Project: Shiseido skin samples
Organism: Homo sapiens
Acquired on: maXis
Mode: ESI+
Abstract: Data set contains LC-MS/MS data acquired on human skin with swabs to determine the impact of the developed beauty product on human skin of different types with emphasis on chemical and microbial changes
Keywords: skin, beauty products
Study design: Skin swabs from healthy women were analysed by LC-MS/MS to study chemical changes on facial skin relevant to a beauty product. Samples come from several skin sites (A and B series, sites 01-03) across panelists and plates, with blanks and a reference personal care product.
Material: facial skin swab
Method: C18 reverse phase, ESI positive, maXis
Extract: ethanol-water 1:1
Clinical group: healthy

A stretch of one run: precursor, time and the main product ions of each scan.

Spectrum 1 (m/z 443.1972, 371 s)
mz	norm. int.
191.181	0.203
282.879	0.203
363.306	0.396
364.317	0.283
381.278	0.778
381.353	0.191
382.278	0.620
401.172	0.275
419.175	0.359
437.203	0.197
438.178	0.222
439.197	0.327
441.307	0.433
443.204	1.000

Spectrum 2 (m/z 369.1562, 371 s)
mz	norm. int.
131.008	0.393
190.985	0.376
208.961	1.000
223.022	0.466
263.083	0.491
283.252	0.350
287.200	0.397
306.061	0.504
307.990	0.410
321.122	0.350
351.147	0.637
363.187	0.423
367.204	0.380
367.281	0.346

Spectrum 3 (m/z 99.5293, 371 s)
mz	norm. int.
88.020	0.311
88.521	0.251
91.025	0.265
97.029	0.353
99.531	1.000

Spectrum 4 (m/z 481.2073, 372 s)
mz	norm. int.
213.125	0.081
243.163	0.247
247.084	0.088
287.187	0.219
291.227	0.111
331.213	0.149
335.806	0.084
375.242	0.124
388.802	0.079
400.252	0.088
401.262	0.194
419.264	0.163
420.268	0.080
481.210	1.000

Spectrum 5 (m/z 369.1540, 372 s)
mz	norm. int.
107.070	0.369
136.920	0.259
154.936	0.407
169.062	0.386
172.947	0.562
190.952	0.869
208.962	0.390
271.193	0.586
283.262	1.000
333.143	0.255
333.171	0.465
340.935	0.283
356.037	0.328
358.200	0.331

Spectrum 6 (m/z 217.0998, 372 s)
mz	norm. int.
198.007	0.133
204.129	0.142
217.103	1.000

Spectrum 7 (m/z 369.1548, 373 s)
mz	norm. int.
136.925	0.271
142.937	0.251
144.941	0.231
154.930	0.361
172.947	0.742
174.978	0.254
177.094	0.221
208.963	0.726
215.184	0.291
283.260	1.000
310.315	0.251
321.129	0.428
333.147	0.401
367.306	0.238

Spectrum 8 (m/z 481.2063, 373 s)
mz	norm. int.
233.160	0.386
234.068	0.356
243.161	0.386
261.181	0.901
269.176	0.856
297.189	0.500
331.208	0.551
348.111	0.368
375.239	0.853
376.237	0.397
397.003	0.412
401.257	1.000
402.255	0.492
419.268	0.717

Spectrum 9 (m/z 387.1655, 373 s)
mz	norm. int.
129.067	0.078
154.929	0.138
190.952	0.124
256.262	0.073
321.201	0.076
333.139	0.078
351.148	0.087
352.151	0.094
358.882	0.076
360.174	0.076
362.080	0.094
369.160	1.000
370.168	0.181
371.155	0.190

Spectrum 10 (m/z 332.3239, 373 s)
mz	norm. int.
91.053	0.403
109.062	0.075
125.135	0.068
188.910	0.067
189.099	0.088
221.157	0.068
240.270	1.000
241.273	0.108
265.883	0.080
273.229	0.079
277.123	0.082
282.312	0.060
295.245	0.081
319.220	0.087

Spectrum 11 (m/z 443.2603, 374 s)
mz	norm. int.
133.087	0.209
164.151	0.152
195.141	0.181
257.254	0.224
262.917	0.121
301.273	0.305
333.110	0.222
363.254	0.118
363.312	1.000
364.323	0.162
407.169	0.117
419.166	0.248
439.659	0.177
441.321	0.134

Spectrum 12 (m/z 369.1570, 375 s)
mz	norm. int.
101.061	0.420
111.092	0.481
136.915	0.290
138.913	0.244
149.127	0.328
190.954	0.473
192.860	0.439
196.958	0.305
208.966	0.340
213.910	0.359
243.052	0.240
275.150	0.286
283.261	1.000
360.370	0.370

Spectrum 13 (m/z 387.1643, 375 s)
mz	norm. int.
136.923	0.174
154.932	0.123
190.952	0.119
208.964	0.149
289.217	0.157
309.926	0.127
314.842	0.106
351.151	0.392
360.366	0.111
369.159	1.000
370.169	0.156
370.798	0.130
385.267	0.277
387.169	0.634

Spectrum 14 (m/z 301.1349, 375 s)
mz	norm. int.
217.050	0.103
233.097	0.085
248.229	0.111
263.896	0.037
268.986	0.066
275.153	0.262
277.181	0.082
301.138	1.000

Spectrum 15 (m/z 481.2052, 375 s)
mz	norm. int.
241.146	0.841
260.116	0.664
275.127	0.624
281.184	0.559
309.193	0.559
332.214	0.465
337.892	0.523
355.119	0.465
385.695	0.706
386.191	0.465
400.848	0.488
409.988	0.488
419.278	1.000
457.337	0.488

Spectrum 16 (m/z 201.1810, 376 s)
mz	norm. int.
81.070	0.202
83.083	0.172
89.058	0.182
96.088	0.164
98.116	0.144
109.103	0.123
117.093	0.194
121.098	0.160
131.106	0.166
135.118	0.111
177.150	0.154
181.145	0.126
183.174	0.192
201.185	1.000

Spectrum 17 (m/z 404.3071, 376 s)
mz	norm. int.
138.090	0.229
193.947	0.189
250.180	0.182
268.186	0.189
269.195	0.171
301.197	0.164
351.155	0.208
352.252	0.248
363.207	0.194
369.161	0.313
387.088	0.189
387.163	0.231
399.245	0.206
404.313	1.000

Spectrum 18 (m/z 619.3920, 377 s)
mz	norm. int.
156.078	0.208
187.113	0.208
218.094	0.230
219.017	0.208
336.853	0.296
390.950	0.274
452.220	0.243
521.326	0.215
539.426	0.338
553.283	0.221
558.017	0.206
606.511	0.219
616.457	0.215
617.362	1.000

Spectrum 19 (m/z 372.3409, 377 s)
mz	norm. int.
90.086	0.045
162.152	0.030
261.928	0.050
283.225	0.032
283.263	0.915
284.265	0.130
286.119	0.032
290.895	0.037
313.216	0.030
324.292	0.040
329.997	0.051
354.190	0.025
370.171	0.041
372.346	1.000

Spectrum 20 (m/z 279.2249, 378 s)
mz	norm. int.
93.069	0.702
135.081	0.451
149.025	0.282
149.098	0.391
150.025	0.298
151.110	0.282
153.092	0.506
167.107	0.625
181.123	0.284
219.213	0.627
220.213	0.447
243.210	0.368
261.224	0.440
279.229	1.000

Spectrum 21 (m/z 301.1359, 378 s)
mz	norm. int.
90.054	0.586
149.131	0.388
158.884	0.256
169.132	0.259
193.189	0.256
203.920	0.395
211.201	0.246
214.913	0.233
263.074	0.256
278.958	0.233
282.248	0.249
285.233	0.291
292.889	0.249
301.135	1.000

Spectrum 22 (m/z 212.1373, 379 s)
mz	norm. int.
90.907	0.780
125.097	0.841
194.952	1.000
196.124	1.000
198.104	0.159

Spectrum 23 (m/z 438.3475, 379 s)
mz	norm. int.
162.102	0.227
227.196	0.409
233.934	0.335
263.191	0.298
379.252	0.204
379.274	0.202
383.149	0.207
390.014	0.244
398.052	0.271
401.165	0.224
409.367	0.259
419.187	0.535
422.323	0.197
438.353	1.000

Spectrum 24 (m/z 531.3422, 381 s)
mz	norm. int.
175.092	0.538
195.102	0.595
219.137	0.821
279.211	0.520
321.878	0.572
340.341	0.572
345.233	0.508
437.245	1.000
451.381	0.804
452.390	0.555
492.322	0.630
498.486	0.867
507.493	0.977
528.370	0.520

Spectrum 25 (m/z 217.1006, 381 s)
mz	norm. int.
98.106	0.179
167.028	0.128
174.951	0.100
199.983	0.065
201.074	0.038
204.119	0.032
217.103	1.000

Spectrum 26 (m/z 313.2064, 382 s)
mz	norm. int.
121.126	0.573
125.093	1.000
167.082	0.545
205.192	0.400
233.070	0.173
260.924	0.124
276.215	0.690
277.140	0.331
296.958	0.372
297.257	0.352
299.732	0.359

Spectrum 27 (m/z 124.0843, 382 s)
mz	norm. int.
87.999	0.892
105.935	1.000

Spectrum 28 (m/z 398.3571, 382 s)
mz	norm. int.
118.049	0.141
183.119	0.131
207.119	0.119
215.134	0.199
269.089	0.111
287.200	0.124
290.896	0.127
309.275	1.000
310.282	0.182
323.242	0.109
330.882	0.139
335.013	0.116
357.093	0.195
371.205	0.200

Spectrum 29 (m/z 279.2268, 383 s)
mz	norm. int.
91.054	0.778
99.045	0.673
107.084	1.000
109.099	0.729
119.082	0.680
149.099	0.736
184.938	0.660
201.052	0.827
219.210	0.778
242.899	0.882
260.914	0.722
261.222	0.736
261.998	0.673
277.175	0.611

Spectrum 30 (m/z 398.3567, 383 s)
mz	norm. int.
95.074	0.093
145.009	0.104
181.162	0.107
201.171	0.089
257.969	0.088
290.891	0.102
301.903	0.085
309.278	0.852
310.283	0.262
331.954	0.086
343.832	0.086
363.297	0.091
381.881	0.090
398.361	1.000

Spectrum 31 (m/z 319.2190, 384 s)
mz	norm. int.
179.052	0.570
189.975	0.477
194.903	0.680
195.099	0.727
199.221	0.587
223.931	1.000
227.190	0.465
241.940	0.558
266.959	0.395
277.104	0.465
283.267	0.459
297.894	0.622
299.901	0.512
305.126	0.529

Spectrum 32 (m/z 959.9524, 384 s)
mz	norm. int.
133.093	0.301
165.089	0.268
192.938	0.288
221.155	0.346
326.058	0.317
650.363	0.284
763.644	0.288
792.865	0.294
881.904	0.510
900.203	0.386
930.525	0.454
942.101	0.369
958.248	0.317
959.949	1.000

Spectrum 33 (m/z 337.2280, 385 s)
mz	norm. int.
145.084	0.620
216.889	0.644
231.088	0.372
270.238	0.465
300.934	0.682
301.090	0.605
304.031	0.209
313.375	0.279
318.932	0.527
326.915	0.628
327.058	1.000
335.134	0.597
335.256	0.388

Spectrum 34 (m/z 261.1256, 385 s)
mz	norm. int.
129.068	0.161
173.132	0.127
184.101	0.120
218.043	0.130
231.907	0.120
237.069	0.079
261.127	1.000

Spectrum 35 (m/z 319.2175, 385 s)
mz	norm. int.
111.116	0.886
123.124	0.535
191.044	0.693
195.906	1.000
234.896	0.816
250.911	0.991
264.968	0.588
270.882	0.570
271.154	0.632
283.133	0.641
285.242	0.728
300.924	0.509
317.033	0.386
317.171	0.623

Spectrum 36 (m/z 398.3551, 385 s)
mz	norm. int.
123.114	0.211
148.029	0.343
183.063	0.232
189.047	0.214
205.920	0.243
297.169	0.543
309.276	1.000
309.899	0.334
310.297	0.282
315.191	0.287
357.197	0.226
359.215	0.264
371.212	0.323
381.287	0.205

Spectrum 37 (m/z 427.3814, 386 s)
mz	norm. int.
103.075	0.020
324.325	1.000
325.325	0.119
326.327	0.044
380.250	0.028
425.196	0.034
425.360	0.026

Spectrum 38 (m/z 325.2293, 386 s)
mz	norm. int.
95.013	0.544
161.131	0.656
163.026	0.481
183.077	1.000
236.855	0.394
272.889	0.444
279.157	0.456
284.048	0.463
293.915	0.581
307.892	0.575
308.905	0.469
315.885	0.538
321.387	0.725
323.250	0.569

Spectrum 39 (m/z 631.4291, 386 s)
mz	norm. int.
109.064	0.544
152.146	0.709
177.109	0.576
227.201	0.968
277.091	0.532
285.262	0.677
333.184	0.551
360.880	0.608
392.177	0.589
396.319	1.000
410.826	0.608
459.067	0.583
548.103	0.627
615.930	0.563

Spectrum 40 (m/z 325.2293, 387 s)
mz	norm. int.
115.111	0.533
183.073	0.555
228.127	0.730
247.227	0.547
283.258	0.306
290.964	0.671
296.105	0.788
297.214	0.365
299.133	0.533
306.894	0.876
307.171	0.562
307.261	0.496
323.251	1.000
323.362	0.730

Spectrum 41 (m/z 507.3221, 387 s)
mz	norm. int.
113.058	0.069
193.025	0.059
225.233	0.057
346.178	0.058
348.024	0.063
352.911	0.055
361.851	0.061
375.236	0.060
393.894	0.054
421.243	0.070
429.288	0.058
492.117	0.054
498.499	0.085
507.326	1.000

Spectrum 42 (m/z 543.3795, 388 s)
mz	norm. int.
85.100	0.191
89.057	0.294
133.085	0.408
133.150	0.165
135.093	0.218
365.341	0.154
377.219	0.154
428.447	0.177
451.297	0.148
461.281	0.143
478.814	0.155
509.996	0.177
541.345	0.209
543.387	1.000

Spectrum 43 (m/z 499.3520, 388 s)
mz	norm. int.
85.100	0.582
95.082	0.682
161.121	1.000
177.110	0.606
230.926	0.770
235.123	0.653
265.161	0.576
341.923	0.600
375.293	0.564
388.193	0.617
417.248	0.582
450.277	0.541
465.332	0.623
497.312	0.606

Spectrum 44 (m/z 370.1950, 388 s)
mz	norm. int.
85.102	0.021
107.071	0.069
149.023	1.000
150.026	0.089
167.033	0.091
221.927	0.021
233.114	0.135
234.120	0.025
268.096	0.106
269.101	0.023
368.320	0.031

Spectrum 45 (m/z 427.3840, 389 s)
mz	norm. int.
218.966	0.101
227.083	0.090
265.834	0.116
324.325	1.000
326.325	0.116
327.884	0.091
343.203	0.100
354.328	0.119
363.886	0.099
369.303	0.122
380.240	0.113
392.355	0.105
407.171	0.195
425.191	0.100

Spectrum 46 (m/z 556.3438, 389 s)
mz	norm. int.
103.075	0.344
133.084	0.246
151.101	0.200
183.177	0.151
227.200	1.000
228.196	0.174
298.878	0.174
343.134	0.171
371.226	0.166
412.867	0.151
462.298	0.153
544.778	0.199
548.552	0.156
556.341	0.234

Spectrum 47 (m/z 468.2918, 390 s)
mz	norm. int.
89.060	0.087
133.084	0.057
144.081	0.066
155.097	0.069
197.044	0.064
223.150	0.065
284.183	0.066
292.814	0.060
314.886	0.062
324.706	0.064
355.853	0.074
465.803	0.091
466.299	0.077
468.297	1.000

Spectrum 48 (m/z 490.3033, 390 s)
mz	norm. int.
114.093	0.174
132.041	0.143
133.088	0.168
134.093	0.145
166.085	0.151
167.139	0.161
227.207	0.209
265.156	0.148
283.158	0.232
284.162	0.169
367.361	0.175
487.297	0.139
488.375	0.169
490.306	1.000

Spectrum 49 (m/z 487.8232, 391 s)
mz	norm. int.
133.088	1.000
146.091	0.539
174.068	0.578
223.123	0.550
227.196	0.876
255.225	0.798
257.251	0.539
270.876	0.584
272.195	0.534
285.173	0.730
296.830	0.539
307.182	0.545
333.231	0.634
369.388	0.550

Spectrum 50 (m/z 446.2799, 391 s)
mz	norm. int.
89.060	0.104
128.152	0.081
133.088	0.160
252.861	0.078
258.130	0.117
302.196	0.083
303.183	0.110
309.248	0.087
351.205	0.130
360.700	0.082
371.228	0.100
437.232	0.090
443.275	0.101
446.283	1.000

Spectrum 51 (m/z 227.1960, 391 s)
mz	norm. int.
95.084	0.126
97.099	0.207
111.079	0.090
115.073	0.112
121.100	0.163
125.093	0.180
135.115	0.152
139.111	0.181
153.127	0.140
157.118	0.112
191.178	1.000
209.190	0.719
210.191	0.142
227.198	0.655

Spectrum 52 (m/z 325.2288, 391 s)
mz	norm. int.
90.053	0.037
186.222	0.072
204.874	0.030
204.939	0.028
245.871	0.030
247.246	0.027
253.136	0.025
283.144	0.023
289.167	0.022
300.142	0.027
301.161	0.073
307.177	0.026
321.198	0.023
325.233	1.000

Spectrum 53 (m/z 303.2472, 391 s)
mz	norm. int.
95.085	0.336
109.097	0.172
117.095	0.169
123.115	0.169
159.033	0.227
190.010	0.165
211.203	0.979
241.115	0.233
263.920	0.204
283.155	0.313
285.179	0.268
285.238	0.893
301.086	0.172
301.166	1.000

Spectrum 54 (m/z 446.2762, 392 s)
mz	norm. int.
89.057	0.818
113.130	0.690
251.084	0.929
253.912	0.770
264.917	0.937
283.168	0.714
292.135	1.000
327.162	0.659
328.800	0.611
332.856	0.889
399.290	0.770
405.246	0.675
435.297	0.746
437.235	0.682

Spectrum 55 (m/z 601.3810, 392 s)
mz	norm. int.
133.082	0.763
199.134	0.700
225.219	0.681
229.187	0.663
233.074	0.744
255.232	0.700
263.082	0.725
390.998	0.794
456.807	1.000
545.047	0.737
583.343	0.725
587.317	0.650
594.963	0.788
599.368	0.800

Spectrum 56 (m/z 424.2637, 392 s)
mz	norm. int.
111.115	0.537
141.068	0.665
145.100	0.806
151.104	1.000
168.107	0.758
233.174	0.490
248.152	0.645
259.138	0.879
293.897	0.718
299.912	0.826
385.206	0.544
386.797	0.658
407.315	0.503
422.283	0.604

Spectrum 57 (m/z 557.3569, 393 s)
mz	norm. int.
239.139	0.142
280.235	0.176
283.174	0.154
310.914	0.142
311.875	0.207
363.699	0.186
368.903	0.185
386.168	0.164
454.287	0.156
519.166	0.142
539.780	0.176
554.346	0.174
554.834	0.164
557.364	1.000

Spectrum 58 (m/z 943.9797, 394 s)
mz	norm. int.
192.018	0.066
192.107	0.047
307.149	0.078
420.818	0.066
613.337	0.058
624.757	0.078
737.942	0.057
757.999	0.053
894.891	0.068
903.363	0.065
921.665	0.062
940.681	0.059
941.602	1.000
943.992	0.553

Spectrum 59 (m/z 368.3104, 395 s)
mz	norm. int.
189.047	0.225
194.906	0.217
240.233	0.338
249.108	0.234
309.268	0.255
310.916	0.416
322.308	0.647
323.314	0.264
329.905	0.234
339.216	0.237
344.194	0.273
350.883	0.217
358.872	0.240
368.315	1.000

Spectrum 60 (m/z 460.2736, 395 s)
mz	norm. int.
85.102	0.151
103.075	0.235
183.176	0.118
227.198	1.000
228.208	0.120
266.179	0.129
273.184	0.118
380.107	0.109
435.536	0.135
442.981	0.119
457.318	0.126
457.772	0.234
458.240	0.203
458.310	0.209

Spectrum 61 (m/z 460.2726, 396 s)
mz	norm. int.
89.058	0.271
226.101	0.274
227.199	1.000
263.029	0.344
263.944	0.249
291.919	0.287
293.246	0.319
317.038	0.278
334.892	0.312
404.217	0.262
405.328	0.328
435.196	0.315
458.222	0.360
458.379	0.312

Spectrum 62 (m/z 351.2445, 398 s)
mz	norm. int.
102.072	0.188
188.101	0.266
263.875	0.318
293.173	0.190
319.319	0.315
328.919	0.177
330.904	0.318
333.230	0.185
333.377	0.237
341.165	0.182
346.895	0.234
349.188	0.393
349.283	0.221
351.246	1.000

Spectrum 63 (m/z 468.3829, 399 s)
mz	norm. int.
133.088	0.350
153.051	0.126
178.110	0.154
183.173	0.166
194.091	0.142
195.984	0.156
212.962	0.239
239.160	0.172
243.153	0.204
271.154	0.148
343.973	0.151
451.364	1.000
453.363	0.129
468.388	0.194

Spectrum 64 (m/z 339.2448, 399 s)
mz	norm. int.
85.099	0.088
103.085	0.099
207.091	0.136
221.160	0.116
252.885	0.068
266.855	0.014
294.183	0.112
317.202	0.069
321.186	0.024
323.297	0.087
330.150	0.096
331.890	0.124
337.097	0.045
339.248	1.000

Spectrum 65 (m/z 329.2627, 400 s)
mz	norm. int.
95.085	0.105
103.037	0.179
109.101	0.106
121.099	0.117
125.095	0.066
167.140	0.089
219.210	0.396
220.213	0.091
237.221	0.870
255.230	0.124
311.257	0.387
312.263	0.151
327.384	0.174
329.267	1.000

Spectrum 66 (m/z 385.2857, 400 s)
mz	norm. int.
123.118	0.044
215.037	0.045
228.202	0.030
303.168	0.005
323.355	0.039
326.200	0.042
342.147	0.021
356.235	0.037
364.933	0.027
371.222	0.024
383.180	0.112
383.279	0.018
385.291	1.000

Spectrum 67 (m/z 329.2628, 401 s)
mz	norm. int.
103.039	0.161
109.101	0.109
121.099	0.104
135.114	0.111
137.131	0.068
149.133	0.076
150.132	0.081
163.149	0.158
219.209	0.551
237.218	1.000
238.223	0.166
255.229	0.173
311.257	0.488
312.261	0.068

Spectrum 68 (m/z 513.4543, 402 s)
mz	norm. int.
195.101	0.048
265.173	0.074
311.182	0.060
364.355	0.075
391.368	0.078
392.354	0.127
424.379	0.217
425.375	0.080
449.426	0.045
481.436	1.000
482.435	0.271
483.444	0.082
496.452	0.057
511.300	0.083

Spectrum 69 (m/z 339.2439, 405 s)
mz	norm. int.
98.976	0.070
175.042	0.060
232.854	0.065
253.147	0.069
288.946	0.046
292.893	0.042
302.216	0.038
312.255	0.067
320.981	0.075
321.280	0.058
322.206	0.094
329.194	0.060
337.107	0.081
339.248	1.000

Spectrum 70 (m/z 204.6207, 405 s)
mz	norm. int.
93.069	0.454
95.083	0.301
98.995	0.352
109.094	0.324
111.082	0.569
112.082	0.421
112.990	0.347
116.987	0.486
131.006	0.222
136.124	0.259
149.013	0.954
163.034	0.574
167.022	1.000
193.112	0.519

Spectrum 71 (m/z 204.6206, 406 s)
mz	norm. int.
103.019	0.387
121.099	0.258
130.998	0.523
143.990	0.251
149.013	0.452
156.098	0.315
167.021	0.663
169.025	0.330
174.053	0.269
181.972	0.323
183.933	0.477
185.033	1.000
195.978	0.118
203.108	0.272

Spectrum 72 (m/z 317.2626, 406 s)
mz	norm. int.
85.103	0.311
111.116	0.226
137.135	0.209
225.219	0.648
226.214	0.174
226.238	0.233
233.193	0.204
297.892	0.172
299.255	1.000
302.190	0.150
307.052	0.233
307.099	0.167
315.176	0.156
315.268	0.237

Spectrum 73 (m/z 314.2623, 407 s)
mz	norm. int.
76.037	0.586
123.116	0.292
149.054	0.331
155.099	0.281
187.032	0.258
201.160	0.265
205.079	0.351
221.221	0.248
227.178	0.261
227.238	0.271
229.117	0.278
239.236	1.000
284.161	0.275
288.864	0.232

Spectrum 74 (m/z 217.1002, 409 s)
mz	norm. int.
134.014	0.980
171.030	1.000
182.158	0.198

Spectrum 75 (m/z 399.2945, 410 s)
mz	norm. int.
128.949	0.125
149.017	0.150
169.012	0.104
294.989	0.173
303.286	0.178
311.295	1.000
312.298	0.258
325.247	0.161
339.259	0.312
340.267	0.125
344.966	0.113
352.887	0.116
358.189	0.130
397.282	0.168

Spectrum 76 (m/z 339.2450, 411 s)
mz	norm. int.
134.994	0.840
135.078	0.989
140.987	0.776
211.066	0.787
267.844	1.000
281.181	0.872
297.177	0.915
302.099	0.862
307.963	0.713
317.140	0.883
317.213	0.734
322.226	0.691
337.107	0.723
337.722	0.936

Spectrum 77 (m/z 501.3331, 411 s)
mz	norm. int.
164.150	0.092
172.090	0.088
239.137	0.102
256.233	0.113
270.119	0.123
272.197	0.095
293.145	0.152
311.263	0.174
313.193	0.112
317.195	0.094
421.246	0.099
444.322	0.106
451.480	0.097
501.340	1.000

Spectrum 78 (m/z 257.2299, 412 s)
mz	norm. int.
90.092	0.190
111.078	0.036
125.133	0.032
151.123	0.028
210.184	0.084
224.201	0.040
225.207	1.000
226.211	0.027
238.228	0.035
239.222	0.033
241.222	0.146
252.231	0.120
253.233	0.026
257.232	0.130

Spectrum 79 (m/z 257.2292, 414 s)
mz	norm. int.
90.086	0.179
131.000	0.070
133.086	0.084
197.188	0.195
198.171	0.077
210.184	0.071
223.219	0.074
224.203	0.085
225.209	1.000
234.074	0.086
238.216	0.088
239.240	0.070
241.220	0.158
252.232	0.162

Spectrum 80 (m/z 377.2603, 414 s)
mz	norm. int.
135.081	0.059
151.063	0.058
161.063	0.066
162.077	0.077
195.123	0.061
195.151	0.073
237.074	0.078
238.217	0.075
257.107	0.065
308.897	0.094
317.203	0.054
375.230	0.047
375.298	0.060
377.265	1.000

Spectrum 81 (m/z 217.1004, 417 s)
mz	norm. int.
97.058	0.181
150.982	0.034
174.977	0.170
178.074	0.051
200.080	0.117
217.103	1.000

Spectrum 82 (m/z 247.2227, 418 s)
mz	norm. int.
89.061	0.115
91.116	0.096
109.101	0.111
123.113	0.090
124.082	0.153
130.999	0.126
136.075	0.193
163.146	0.142
167.038	0.088
229.216	1.000
230.218	0.184
231.052	0.088
239.152	0.067
247.225	0.922

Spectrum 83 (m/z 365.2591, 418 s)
mz	norm. int.
92.983	0.678
114.961	0.367
165.031	0.383
174.992	0.434
197.871	0.423
267.157	0.408
269.083	0.444
303.186	0.357
320.148	0.322
339.167	1.000
342.188	0.464
344.185	0.515
345.204	0.577
355.181	0.464

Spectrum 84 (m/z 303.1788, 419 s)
mz	norm. int.
111.079	0.425
164.927	0.315
179.138	0.301
229.214	0.502
260.083	0.411
267.168	0.100
279.152	0.215
285.169	1.000
286.215	0.210
291.710	0.105
299.889	0.512
301.159	0.333
301.198	0.306
301.676	0.324

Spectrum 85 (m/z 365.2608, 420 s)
mz	norm. int.
111.082	0.064
117.081	0.068
201.945	0.052
218.005	0.054
234.079	0.082
248.940	0.093
285.829	0.054
292.683	0.101
300.122	0.056
300.897	0.055
319.142	0.063
345.898	0.091
363.203	0.067
365.266	1.000

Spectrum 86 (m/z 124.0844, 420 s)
mz	norm. int.
93.958	0.085
107.061	0.118
124.085	1.000

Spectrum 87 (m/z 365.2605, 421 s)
mz	norm. int.
117.089	0.078
156.083	0.059
163.034	0.045
168.861	0.046
321.124	0.037
321.174	0.049
335.186	0.046
345.211	0.040
347.258	0.045
348.827	0.038
349.319	0.048
363.157	0.043
363.208	0.038
365.264	1.000

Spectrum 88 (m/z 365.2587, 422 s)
mz	norm. int.
157.094	0.031
261.093	0.077
301.883	0.077
363.277	0.079
363.311	0.090
365.264	1.000

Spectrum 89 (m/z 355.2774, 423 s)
mz	norm. int.
95.087	0.149
107.084	0.188
175.146	0.174
179.179	0.196
180.185	0.196
235.262	0.186
245.227	0.593
257.210	0.141
263.237	1.000
288.100	0.145
336.951	0.147
337.283	0.170
353.267	0.204
355.282	0.493

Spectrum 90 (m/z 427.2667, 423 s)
mz	norm. int.
133.087	0.434
151.093	0.617
197.242	0.145
219.208	0.245
246.879	0.258
272.885	0.324
302.206	0.164
324.336	0.177
337.205	0.254
347.315	1.000
348.315	0.268
348.343	0.146
397.218	0.177
411.363	0.139

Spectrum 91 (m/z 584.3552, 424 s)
mz	norm. int.
89.056	0.070
103.073	0.055
117.093	0.054
133.094	0.052
147.101	0.096
177.110	0.067
251.160	0.057
255.231	0.553
311.292	0.122
489.325	0.050
520.973	0.050
581.892	0.166
582.383	0.104
584.363	1.000
